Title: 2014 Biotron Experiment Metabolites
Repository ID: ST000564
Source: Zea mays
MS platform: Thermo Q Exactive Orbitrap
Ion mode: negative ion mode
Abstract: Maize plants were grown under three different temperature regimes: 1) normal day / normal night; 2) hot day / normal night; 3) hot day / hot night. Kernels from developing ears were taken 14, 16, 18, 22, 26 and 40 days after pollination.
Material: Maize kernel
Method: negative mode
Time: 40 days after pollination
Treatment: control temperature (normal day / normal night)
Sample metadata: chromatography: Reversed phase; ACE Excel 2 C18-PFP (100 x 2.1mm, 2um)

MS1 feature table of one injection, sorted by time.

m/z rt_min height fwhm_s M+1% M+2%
306.918 1.78 3.2e4 12 - -
384.935 1.78 7.1e4 39 - -
139.004 1.79 4.3e4 39 - -
112.982 1.79 5.3e4 28 - -
305.018 1.80 7.4e4 19 - -
316.896 1.80 3.7e4 34 - -
192.929 1.81 3.0e4 43 - -
424.919 1.81 4.3e4 42 - -
376.902 1.81 4.0e4 34 - -
111.009 1.82 6.3e4 4 - -
290.935 1.82 4.4e4 37 - -
284.917 1.82 3.8e4 36 - -
322.913 1.82 3.3e4 31 - -
238.932 1.82 5.9e4 41 - -
176.960 1.82 4.0e4 39 - -
146.961 1.83 1.8e5 20 - -
126.979 1.83 1.1e5 46 - -
227.017 1.83 4.9e4 6 - -
446.906 1.83 4.5e4 33 - -
300.902 1.83 3.3e4 39 - -
266.905 1.83 3.3e4 38 - -
290.088 1.84 9.3e4 23 - -
414.043 1.84 8.8e4 13 - -
272.075 1.85 3.2e4 17 - -
96.960 1.86 2.7e5 21 - -
88.979 1.86 3.3e4 4 - -
737.736 1.86 3.2e4 6 - -
159.030 1.87 1.7e5 19 8 -
760.740 1.88 6.5e4 16 - -
173.926 1.89 3.6e4 2 - -
85.029 1.90 3.8e4 2 - -
269.070 1.91 5.9e4 18 - -
78.958 1.91 3.8e4 12 - -
760.238 1.92 1.0e5 19 37 -
300.948 1.92 7.7e4 14 - -
737.234 1.92 4.2e4 11 - -
520.084 1.92 3.8e4 6 - -
88.979 1.92 3.6e4 10 - -
90.994 1.92 3.2e4 13 - -
430.938 1.92 3.0e4 15 - -
272.957 1.93 4.2e4 15 - -
510.962 1.93 3.1e4 10 - -
196.022 1.94 1.0e5 15 - -
349.979 1.94 4.0e4 15 - -
244.939 1.94 2.8e4 10 - -
204.088 1.94 1.8e5 18 - -
517.004 1.94 4.9e4 11 - -
128.035 1.95 2.8e5 15 8 -
191.013 1.95 2.5e5 6 - -
174.041 1.95 4.7e4 18 - -
538.986 1.95 3.2e4 11 - -
295.103 1.95 2.8e4 10 - -
392.967 1.96 4.8e4 15 - -
85.028 1.96 3.8e4 4 - -
75.008 1.97 1.3e5 9 - -
125.024 1.97 5.0e4 3 - -
261.011 1.97 3.9e4 14 - -
370.957 1.97 1.2e5 17 - -
310.969 1.97 1.0e5 14 - -
167.021 1.97 3.7e4 11 - -
232.988 1.98 3.9e4 15 - -
356.916 1.98 3.2e4 5 - -
312.926 1.98 1.6e5 15 - -
191.048 1.98 1.3e5 9 - -
332.950 1.98 3.4e4 13 - -
250.975 1.99 6.9e4 14 - -
191.294 1.99 5.5e4 6 - -
190.744 1.99 4.1e4 9 - -
449.995 1.99 3.0e4 8 - -
326.946 1.99 3.7e4 14 - -
464.957 1.99 3.6e4 9 - -
230.982 1.99 3.2e4 11 - -
170.961 1.99 3.1e4 10 - -
282.993 1.99 3.0e4 15 - -
343.962 1.99 2.9e4 12 - -
414.974 2.00 8.9e4 15 - -
619.038 2.00 6.7e4 10 - -
338.948 2.00 4.9e4 14 - -
428.985 2.00 4.7e4 11 - -
127.004 2.00 3.3e4 50 - -
248.978 2.01 2.2e5 15 - -
270.960 2.01 1.3e5 15 - -
386.949 2.01 4.4e4 15 - -
324.931 2.01 4.3e4 14 - -
288.987 2.01 4.1e4 14 - -
85.029 2.01 4.0e4 6 - -
388.921 2.01 3.4e4 7 - -
324.978 2.01 2.4e5 16 14 -
281.992 2.01 1.2e5 15 - -
294.993 2.01 6.3e4 10 - -
407.033 2.01 4.7e4 10 - -
524.987 2.01 4.3e4 5 - -
480.929 2.01 3.0e4 2 - -
448.992 2.02 1.8e5 12 - -
130.051 2.02 1.5e5 15 - -
254.990 2.02 1.3e5 14 - -
302.972 2.02 4.3e4 13 - -
334.934 2.02 4.0e4 13 - -
368.934 2.02 3.2e4 14 - -
364.941 2.02 1.6e5 16 - -
420.994 2.02 1.2e5 11 20 -
296.954 2.02 1.1e5 15 15 -
426.964 2.02 6.4e4 11 - -
448.944 2.02 4.8e4 10 - -
458.948 2.02 4.6e4 11 - -
216.019 2.02 4.0e4 7 - -
438.946 2.02 3.9e4 17 - -
310.978 2.03 2.0e5 15 - -
217.016 2.03 1.5e5 10 - -
219.012 2.03 9.3e4 9 - -
432.929 2.03 6.4e4 16 - -
125.024 2.03 4.8e4 2 - -
408.956 2.03 4.6e4 14 - -
408.931 2.03 3.0e4 3 - -
190.072 2.03 2.9e4 13 - -
342.959 2.03 2.6e5 15 - -
290.944 2.03 2.0e5 15 - -
442.975 2.03 1.0e5 12 - -
380.914 2.03 6.8e4 14 - -
289.936 2.03 5.0e4 9 - -
641.018 2.03 3.8e4 7 - -
400.947 2.03 3.1e4 5 - -
169.012 2.03 2.9e4 15 - -
129.019 2.04 1.8e5 14 - -
332.960 2.04 1.2e5 15 - -
318.962 2.04 7.2e4 15 - -
346.960 2.04 3.2e4 6 - -
320.934 2.04 6.8e4 15 - -
428.014 2.04 5.9e4 12 - -
470.973 2.04 4.5e4 10 - -
252.947 2.06 1.7e5 14 - -
125.024 2.06 5.0e4 2 - -
436.967 2.06 3.8e4 10 - -
500.916 2.06 3.5e4 4 - -
191.013 2.06 2.1e5 4 - -
166.051 2.07 8.7e4 13 - -
191.091 2.07 6.6e4 3 - -
362.051 2.09 3.9e4 11 - -
91.013 2.10 3.4e4 35 - -
427.108 2.15 4.0e4 13 - -
71.013 2.15 3.7e4 12 - -
841.767 2.16 5.3e4 19 61 -
182.991 2.17 2.2e5 9 6 -
125.024 2.17 5.2e4 5 - -
112.982 2.17 5.0e4 8 - -
244.961 2.17 3.9e4 7 - -
137.035 2.17 3.8e4 15 - -
139.003 2.18 3.4e4 5 - -
146.961 2.18 1.8e5 9 - -
250.979 2.19 5.6e4 9 - -
219.893 2.19 3.0e4 19 - -
197.963 2.19 2.9e4 43 - -
295.103 2.23 4.8e4 12 - -
78.958 2.24 3.7e4 24 - -
96.960 2.25 2.5e5 24 - -
125.024 2.25 5.1e4 94 - -
88.978 2.25 4.1e4 11 - -
208.937 2.27 3.0e4 33 - -
146.961 2.28 2.0e5 36 - -
75.008 2.28 1.3e5 108 - -
111.009 2.29 1.3e5 7 - -
117.986 2.31 2.8e4 14 - -
841.264 2.32 7.0e4 21 - -
147.030 2.32 4.6e4 12 - -
142.051 2.32 3.3e4 12 - -
100.004 2.32 1.5e5 12 - -
118.023 2.35 1.3e5 11 - -
228.996 2.35 1.1e5 11 - -
139.001 2.35 4.8e4 9 - -
268.959 2.36 7.1e4 11 - -
216.944 2.36 5.2e4 10 - -
89.010 2.36 3.0e4 9 - -
174.978 2.38 5.3e4 11 - -
73.029 2.38 6.2e4 10 - -
206.989 2.39 3.1e5 10 7 -
224.952 2.39 5.1e4 10 - -
336.946 2.39 3.8e4 9 - -
196.894 2.39 4.7e4 259 - -
257.028 2.39 3.2e4 7 - -
274.976 2.40 9.6e4 9 - -
236.978 2.40 4.1e4 11 - -
818.260 2.41 3.6e4 1 - -
99.008 2.41 1.0e5 54 - -
200.971 2.42 7.9e4 9 - -
311.098 2.42 3.4e4 14 - -
322.114 2.43 1.0e5 17 17 -
90.993 2.43 6.7e4 2 - -
89.009 2.45 2.9e4 5 - -
111.009 2.46 9.4e4 2 - -
100.004 2.52 1.4e5 19 - -
101.024 2.52 7.5e4 17 - -
139.003 2.52 4.5e4 26 - -
922.290 2.52 3.5e4 9 76 -
84.990 2.53 1.6e5 81 - -
150.983 2.56 3.9e4 231 - -
256.955 2.56 3.0e4 59 - -
111.009 2.59 8.0e4 4 - -
132.868 2.59 8.8e4 253 - -
129.976 2.59 7.8e4 249 - -
129.019 2.61 1.4e5 27 - -
